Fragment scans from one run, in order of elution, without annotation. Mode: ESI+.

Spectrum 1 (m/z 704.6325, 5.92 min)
86.097:4 125.000:9 166.062:2 184.073:100 184.855:2 184.961:7 185.075:44 503.500:2 686.570:23 702.336:11

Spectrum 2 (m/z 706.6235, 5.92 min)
125.000:2 184.073:100 185.076:51 186.077:41 187.081:6 688.572:7 704.326:2

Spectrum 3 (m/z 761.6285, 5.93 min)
184.073:22 703.577:100 761.620:19

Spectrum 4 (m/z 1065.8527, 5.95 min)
184.073:8 542.488:3 666.481:6 703.574:100 704.570:5 714.555:1 725.557:56 726.566:6 886.638:1 1065.855:33

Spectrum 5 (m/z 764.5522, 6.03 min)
184.073:10 337.273:8 579.535:5 621.494:1 623.503:100 666.485:2 706.538:48 725.556:9 726.563:3

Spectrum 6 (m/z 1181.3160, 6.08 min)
692.504:13 725.557:15 751.574:100 752.579:44 778.536:31 802.533:20 804.551:74 805.557:26 828.552:54 829.551:23

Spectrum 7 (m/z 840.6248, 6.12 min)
184.072:10 782.571:100 840.624:26

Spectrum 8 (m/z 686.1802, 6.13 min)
207.033:4 223.064:9 266.998:4 281.051:21 297.083:9 341.020:4 355.071:49 371.102:33 429.090:12 686.183:100

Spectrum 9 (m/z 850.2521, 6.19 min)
281.051:9 341.018:10 355.070:39 371.102:31 429.088:17 445.120:20 503.109:6 519.140:4 815.215:18 850.253:100

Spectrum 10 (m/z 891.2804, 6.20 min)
59.062:7 184.072:5 614.561:6 806.572:8 807.580:7 820.576:9 832.591:11 833.596:20 874.567:3 891.279:100

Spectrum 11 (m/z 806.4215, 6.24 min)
86.098:4 124.999:9 184.073:100 184.961:5 478.327:3 496.339:7 550.331:4 623.502:3 804.001:20

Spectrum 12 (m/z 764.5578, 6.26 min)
184.073:18 579.536:39 623.505:100

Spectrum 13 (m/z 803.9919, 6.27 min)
146.981:3 184.073:86 185.076:9 599.497:4 621.486:97 745.482:93 758.563:8 782.573:100 783.573:90 784.582:21

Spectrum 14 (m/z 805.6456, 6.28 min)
146.982:4 184.073:18 600.504:7 621.487:14 622.490:86 745.476:10 746.482:100 782.574:9 802.990:4

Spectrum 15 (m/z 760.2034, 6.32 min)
86.098:2 125.000:6 166.062:1 184.073:100 185.076:30 186.078:6 497.344:1 757.147:3 758.153:3

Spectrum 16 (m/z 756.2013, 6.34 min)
184.073:100 754.131:7

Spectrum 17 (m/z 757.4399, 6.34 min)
124.997:5 184.073:100 185.076:15 496.333:3 755.176:4

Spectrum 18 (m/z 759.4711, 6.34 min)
86.098:4 125.000:10 184.073:100 184.856:3 184.961:6 185.075:33 496.339:4 497.343:4 576.504:3 757.152:17

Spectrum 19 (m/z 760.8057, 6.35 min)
86.098:3 125.000:7 184.073:100 185.076:58 186.077:35 497.341:3 498.343:3 577.509:2 758.152:15

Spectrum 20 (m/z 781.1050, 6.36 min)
146.982:14 184.074:35 575.499:22 576.508:10 597.486:94 598.489:45 721.477:100 722.479:58 758.573:18 760.565:7

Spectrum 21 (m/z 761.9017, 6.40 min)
125.000:3 184.073:100 185.076:48 186.077:37 187.080:5 759.153:7

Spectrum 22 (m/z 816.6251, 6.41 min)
184.073:14 758.569:100

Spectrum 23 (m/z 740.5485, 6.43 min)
313.274:11 330.281:1 599.504:100

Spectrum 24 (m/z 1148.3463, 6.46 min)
184.072:10 597.488:5 721.476:7 758.574:74 758.621:5 759.569:6 780.555:100 781.554:4 784.593:6 1148.336:59

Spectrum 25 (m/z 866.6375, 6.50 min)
184.073:10 808.586:100 848.656:1 866.637:27

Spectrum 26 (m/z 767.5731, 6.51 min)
184.073:4 339.290:3 340.292:4 582.544:1 625.516:11 626.523:100 758.562:2 759.571:2

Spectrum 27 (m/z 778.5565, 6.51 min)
124.999:1 184.072:29 577.682:2 579.534:100 637.522:62 719.433:2 776.107:4

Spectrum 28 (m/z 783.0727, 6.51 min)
86.097:2 125.001:3 184.073:100 185.076:3 758.567:5 759.572:4 780.072:2 780.554:6 781.549:5 783.065:2

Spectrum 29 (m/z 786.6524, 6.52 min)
125.000:4 184.073:100 185.076:51 186.077:23 784.083:13

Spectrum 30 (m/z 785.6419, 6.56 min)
86.097:4 125.000:9 184.072:100 184.855:3 184.961:6 185.075:38 496.339:3 497.344:3 602.524:3 783.086:23

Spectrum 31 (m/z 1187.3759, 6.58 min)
184.073:6 623.502:3 747.480:3 747.508:3 758.574:3 784.583:73 785.607:5 806.564:100 807.562:11 831.591:3

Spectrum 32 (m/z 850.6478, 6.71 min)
184.073:12 735.577:2 792.590:100 850.642:34

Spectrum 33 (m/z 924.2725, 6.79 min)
266.999:3 281.052:7 341.019:8 355.070:23 371.100:24 429.087:16 445.123:14 889.215:4 889.246:11 924.275:100

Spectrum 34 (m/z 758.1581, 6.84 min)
124.999:3 184.073:100 185.075:3 755.199:2 756.151:2

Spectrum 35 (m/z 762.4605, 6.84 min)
86.097:2 125.000:5 184.073:100 185.076:46 186.077:20 760.160:9

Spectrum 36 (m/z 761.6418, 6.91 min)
86.097:3 125.000:7 184.073:100 185.076:43 496.341:2 497.342:3 578.523:2 759.163:14

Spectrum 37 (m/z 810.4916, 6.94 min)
86.098:4 125.001:10 184.074:100 184.857:4 184.963:6 185.071:3 185.169:4 524.374:9 526.330:4 808.022:22

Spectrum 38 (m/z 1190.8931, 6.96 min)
184.074:11 749.509:7 760.606:5 786.604:100 787.581:9 787.620:31 808.584:93 809.588:48 810.599:23 1190.879:40

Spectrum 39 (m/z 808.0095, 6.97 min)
146.983:7 184.073:72 185.076:7 603.524:5 603.546:11 625.513:57 749.507:66 786.599:83 787.602:100 788.603:35

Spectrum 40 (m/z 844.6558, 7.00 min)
184.073:12 786.601:100 844.645:27

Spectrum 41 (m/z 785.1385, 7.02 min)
86.097:1 125.000:3 184.073:100 185.076:7 186.077:1 760.583:3 761.589:2 782.570:5 783.086:2 783.571:4

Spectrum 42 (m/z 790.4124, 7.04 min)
184.073:100 185.077:43 186.078:39 187.081:8 649.517:11 786.602:8 787.599:6 788.091:5

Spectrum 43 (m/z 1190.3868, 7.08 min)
184.073:5 625.517:4 749.522:5 786.602:74 787.594:5 808.584:100 809.581:4 809.612:2 836.590:3 1190.382:54

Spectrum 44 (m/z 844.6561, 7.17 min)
184.073:12 786.602:100

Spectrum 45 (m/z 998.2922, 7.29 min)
281.050:6 341.020:5 355.070:13 371.100:17 429.092:11 445.121:10 503.110:4 963.235:4 963.267:5 998.290:100

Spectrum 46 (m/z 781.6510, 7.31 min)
598.553:50 640.573:5 722.547:100

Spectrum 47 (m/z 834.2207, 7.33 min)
267.001:4 281.050:6 341.017:9 355.070:25 371.099:31 429.091:13 445.119:18 651.534:4 774.573:5 834.217:100

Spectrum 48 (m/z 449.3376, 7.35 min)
59.062:100

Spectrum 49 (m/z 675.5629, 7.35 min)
59.064:11 184.070:19 184.086:4 397.283:1 675.566:100

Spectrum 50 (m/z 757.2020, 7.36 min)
184.073:34 264.268:33 559.565:11 576.551:9 576.602:7 577.573:16 579.534:100 738.630:34 739.619:17 739.635:8

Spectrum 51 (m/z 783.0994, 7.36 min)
124.999:5 184.072:100 599.550:12 641.553:8 722.547:6 723.504:14 723.567:11 762.597:7 770.606:4 783.102:5

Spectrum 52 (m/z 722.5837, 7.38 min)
579.535:11 580.537:17 581.542:100

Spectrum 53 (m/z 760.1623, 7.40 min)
86.097:1 124.999:2 184.073:100 185.075:4 741.622:4 742.621:2 757.176:2

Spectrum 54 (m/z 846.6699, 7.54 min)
184.073:11 788.618:100

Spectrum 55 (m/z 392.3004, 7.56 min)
71.087:3 113.133:3 121.028:2 149.023:100 150.026:51 167.033:12 168.036:7 262.153:2 279.158:6 280.160:10

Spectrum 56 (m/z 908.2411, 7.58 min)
297.080:4 341.021:5 355.071:18 371.102:17 429.091:9 445.124:11 519.147:3 849.645:10 850.648:5 908.244:100

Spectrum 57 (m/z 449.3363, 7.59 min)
59.062:52 162.947:2 419.310:12 449.340:100

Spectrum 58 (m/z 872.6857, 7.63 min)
184.074:13 689.563:1 813.565:2 814.636:100

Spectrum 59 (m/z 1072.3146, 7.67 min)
281.050:4 341.015:4 355.069:15 371.100:15 429.087:10 445.119:11 503.105:6 519.138:2 1037.270:13 1072.307:100

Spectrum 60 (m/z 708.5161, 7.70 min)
439.196:1 495.274:14 551.341:14 607.398:18 649.518:1 651.216:2 663.453:46 663.519:2 667.238:7 708.511:100

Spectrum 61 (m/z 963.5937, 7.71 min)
301.141:3 604.596:4 685.439:100 903.639:1 928.719:1 928.746:1 946.691:1 946.718:3 946.750:6 963.597:76

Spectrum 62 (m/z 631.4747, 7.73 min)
264.262:1 310.312:2 313.276:2 614.476:1 631.474:100

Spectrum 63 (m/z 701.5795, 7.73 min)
59.060:16 59.069:14 184.075:100 369.352:23 379.260:23 456.334:8 523.477:22 524.480:17 581.537:23 641.521:82

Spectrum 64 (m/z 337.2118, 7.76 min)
57.037:3 59.062:100 81.070:4 95.087:5 119.091:2 135.120:4 175.151:4 279.098:8 319.269:10 337.215:51

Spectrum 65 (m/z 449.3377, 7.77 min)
59.061:82 410.299:2 410.319:2 419.316:13 449.336:100

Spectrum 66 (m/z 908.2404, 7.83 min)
267.001:2 281.053:5 297.086:2 341.019:4 355.070:14 371.103:17 429.091:8 445.121:12 519.142:2 908.239:100

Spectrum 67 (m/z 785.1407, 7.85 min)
184.072:100 264.263:2 643.624:3 725.516:28 766.674:4 782.550:7

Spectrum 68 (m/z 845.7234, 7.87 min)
184.073:17 787.591:4 787.671:100 845.718:30

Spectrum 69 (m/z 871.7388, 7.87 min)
184.073:14 812.565:1 813.688:100 871.741:20

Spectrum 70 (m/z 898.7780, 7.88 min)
86.097:3 184.072:11 198.090:2 813.663:1 813.692:2 827.676:3 839.595:3 840.649:36 895.795:2 898.774:100

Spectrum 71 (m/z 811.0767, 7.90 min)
184.072:10 264.268:29 612.609:13 626.587:8 627.590:59 630.621:42 648.630:7 750.578:8 751.580:98 792.674:100

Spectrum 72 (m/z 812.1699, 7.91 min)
184.073:100 628.591:38 631.622:37 752.582:54 787.669:56 788.676:49 793.673:74 809.655:71 810.653:65 812.161:52

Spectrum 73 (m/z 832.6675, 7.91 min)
184.073:3 649.522:2 773.517:3 774.639:16 832.664:100

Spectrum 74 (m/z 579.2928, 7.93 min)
301.141:100 579.290:18

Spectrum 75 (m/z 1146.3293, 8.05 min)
281.052:2 341.019:2 355.071:12 371.102:12 429.091:10 445.122:8 503.109:4 519.137:2 1111.292:12 1146.334:100

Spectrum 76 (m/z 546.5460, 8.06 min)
81.072:8 89.063:15 133.086:17 151.097:100 280.303:12 333.296:11 347.332:8 403.225:7 529.383:28 529.513:5

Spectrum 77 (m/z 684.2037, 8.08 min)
147.065:1 207.032:2 221.083:5 266.998:2 281.051:3 341.018:17 355.071:11 400.986:2 429.090:27 684.206:100

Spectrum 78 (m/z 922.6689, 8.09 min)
301.140:4 302.145:1 643.525:13 644.527:33 739.602:2 824.678:1 863.595:10 864.688:1 887.666:1 922.667:100

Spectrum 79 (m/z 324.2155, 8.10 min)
86.097:2 121.028:6 149.024:46 205.081:8 205.090:9 279.091:2 279.157:57 306.259:3 324.220:100

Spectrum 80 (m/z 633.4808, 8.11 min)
187.159:41 615.519:25 615.580:100

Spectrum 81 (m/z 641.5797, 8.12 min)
339.286:3 340.297:13 341.301:14 342.304:8 604.542:4 605.552:6 606.544:100 624.550:3 624.571:2 641.583:38

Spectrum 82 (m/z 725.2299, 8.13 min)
59.060:4 59.068:11 643.518:42 643.536:69 725.237:100

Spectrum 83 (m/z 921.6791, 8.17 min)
301.140:10 642.566:2 642.599:1 643.528:100 764.586:1 823.667:6 836.653:1 839.621:3 921.676:53

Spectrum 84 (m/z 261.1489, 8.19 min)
98.974:100 99.976:10 140.002:40 141.007:62 159.000:31 159.032:25 160.036:38 201.026:35 201.061:46 226.138:15

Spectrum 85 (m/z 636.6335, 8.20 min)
264.268:23 339.293:13 554.494:8 588.621:8 600.621:15 601.522:51 618.620:100 619.548:6 619.575:15 636.629:47

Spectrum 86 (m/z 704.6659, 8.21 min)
59.062:8 184.073:13 185.077:5 336.228:2 369.350:2 370.346:3 646.600:2 687.583:1 702.418:2 704.669:100

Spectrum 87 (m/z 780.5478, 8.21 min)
184.072:1 250.253:1 264.268:4 575.485:1 575.505:2 597.486:8 600.609:3 618.617:1 721.479:10 780.552:100

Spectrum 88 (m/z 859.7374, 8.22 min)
184.073:11 764.587:2 800.588:2 801.684:100 859.730:27

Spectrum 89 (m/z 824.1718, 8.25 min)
146.981:2 184.074:2 640.600:66 641.603:9 764.592:100 765.596:19 824.172:7

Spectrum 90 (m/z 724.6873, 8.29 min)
59.062:9 282.278:7 429.369:7 496.263:5 552.323:8 608.388:15 663.452:8 664.458:66 707.603:7 724.690:100

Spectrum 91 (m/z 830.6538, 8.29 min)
184.073:78 185.078:16 632.621:18 647.499:20 650.634:23 764.584:20 771.492:25 812.693:100 823.670:80 824.666:16

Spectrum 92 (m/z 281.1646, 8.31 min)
121.027:3 122.034:3 123.033:2 149.022:58 150.026:83 151.028:100 205.084:4 206.089:6 207.090:18 281.165:19

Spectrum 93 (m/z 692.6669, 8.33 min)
59.061:5 301.140:27 302.148:15 413.267:51 414.268:84 616.608:6 636.421:4 674.632:4 675.440:2 692.663:100

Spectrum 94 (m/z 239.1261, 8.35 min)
59.051:12 77.040:14 105.032:68 110.026:3 127.047:10 163.075:100 163.093:16 169.094:4 197.082:13 222.152:5

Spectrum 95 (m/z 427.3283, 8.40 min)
162.947:11 184.073:3 185.116:6 222.023:9 264.269:13 315.246:3 383.183:6 418.312:6 418.331:4 427.327:100

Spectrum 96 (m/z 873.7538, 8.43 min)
184.073:12 814.579:1 815.699:100 873.748:26

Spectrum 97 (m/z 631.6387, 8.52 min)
252.269:9 253.274:7 264.268:100 265.273:73 282.282:14 283.282:12 601.613:7 613.612:39 629.618:6

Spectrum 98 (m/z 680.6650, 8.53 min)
59.063:12 381.300:5 383.314:16 407.313:16 495.266:7 551.327:7 575.504:15 607.390:10 663.453:42 680.665:100

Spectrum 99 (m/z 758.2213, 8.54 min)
147.065:2 221.084:4 281.051:19 326.967:1 341.018:9 355.070:6 415.035:7 429.088:12 503.107:17 758.220:100

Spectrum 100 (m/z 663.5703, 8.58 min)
277.213:8 295.227:11 369.353:75 439.206:24 495.269:73 551.329:55 607.390:61 607.418:12 645.644:28 663.565:100

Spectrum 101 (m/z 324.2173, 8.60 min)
88.111:1 149.023:44 149.035:8 205.084:26 205.104:2 279.158:51 307.176:5 307.220:1 307.259:8 324.217:100

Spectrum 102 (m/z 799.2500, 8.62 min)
59.063:10 184.072:10 391.278:4 391.287:4 758.575:5 782.570:4 787.650:5 799.247:100

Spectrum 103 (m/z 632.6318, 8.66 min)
262.247:1 263.261:2 264.264:1 266.281:10 268.293:2 284.291:1 349.342:1 614.620:18 630.600:2 632.630:100

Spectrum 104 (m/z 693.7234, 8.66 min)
88.112:12 301.146:14 302.140:15 413.263:14 414.266:54 415.276:34 630.620:36 658.586:46 676.577:11 693.718:100

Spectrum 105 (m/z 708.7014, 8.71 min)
59.062:5 88.113:3 412.351:3 495.268:4 551.327:4 607.378:4 631.653:3 663.454:17 673.624:6 708.694:100

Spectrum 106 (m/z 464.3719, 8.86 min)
74.098:58 223.055:3 343.016:4 382.409:3 429.378:6 434.347:3 446.394:2 447.087:3 447.133:9 464.370:100

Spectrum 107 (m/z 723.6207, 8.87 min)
59.063:9 369.355:4 607.382:5 632.639:9 663.453:22 663.494:4 664.456:4 706.510:33 706.570:4 723.623:100

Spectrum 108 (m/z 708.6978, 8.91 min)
59.063:13 409.329:10 411.347:23 435.349:8 463.380:8 491.408:13 519.441:9 547.472:7 575.504:10 708.693:100

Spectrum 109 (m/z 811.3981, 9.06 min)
184.073:17 185.077:2 709.381:26 752.535:1 811.407:100

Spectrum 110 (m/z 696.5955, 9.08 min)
293.211:5 311.221:7 369.351:51 397.332:5 423.344:4 581.543:12 661.602:3 678.676:8 679.569:4 696.599:100

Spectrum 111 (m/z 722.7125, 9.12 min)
59.063:9 423.351:6 425.359:12 449.363:9 463.381:6 521.455:3 561.489:4 575.508:7 705.495:4 722.711:100

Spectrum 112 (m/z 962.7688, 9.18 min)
599.503:3 601.519:19 623.503:2 625.519:5 645.487:2 647.502:1 684.619:1 927.739:38 945.766:1 962.768:100

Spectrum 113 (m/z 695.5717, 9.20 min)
189.159:1 309.241:3 327.252:6 369.354:16 407.297:1 408.261:1 578.689:1 580.539:63 693.401:1 695.582:100

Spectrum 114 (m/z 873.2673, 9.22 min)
59.063:3 184.072:10 577.516:5 599.504:6 786.593:4 837.720:4 855.713:2 855.740:7 856.749:6 873.275:100

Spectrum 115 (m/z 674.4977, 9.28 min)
359.344:16 639.621:100 657.631:2

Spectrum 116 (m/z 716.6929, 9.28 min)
59.062:13 165.091:1 282.278:1 578.528:1 716.691:100

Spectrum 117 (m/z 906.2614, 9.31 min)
221.084:5 281.051:6 295.103:2 341.017:7 355.070:18 415.035:2 429.089:27 503.108:3 889.230:3 906.259:100

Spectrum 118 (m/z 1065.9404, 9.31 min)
149.022:7 167.037:3 279.158:4 360.355:5 391.284:100 408.312:7 640.628:55 658.651:7 675.666:35 1048.879:5

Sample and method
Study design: Serum from people with fatty liver disease (NAFLD/NASH) was collected at baseline and after 1 and 12 months of subcutaneous leptin treatment. The study asks how the serum metabolome changes during leptin administration.
Run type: pooled QC
Method: positive mode QTOF
Project: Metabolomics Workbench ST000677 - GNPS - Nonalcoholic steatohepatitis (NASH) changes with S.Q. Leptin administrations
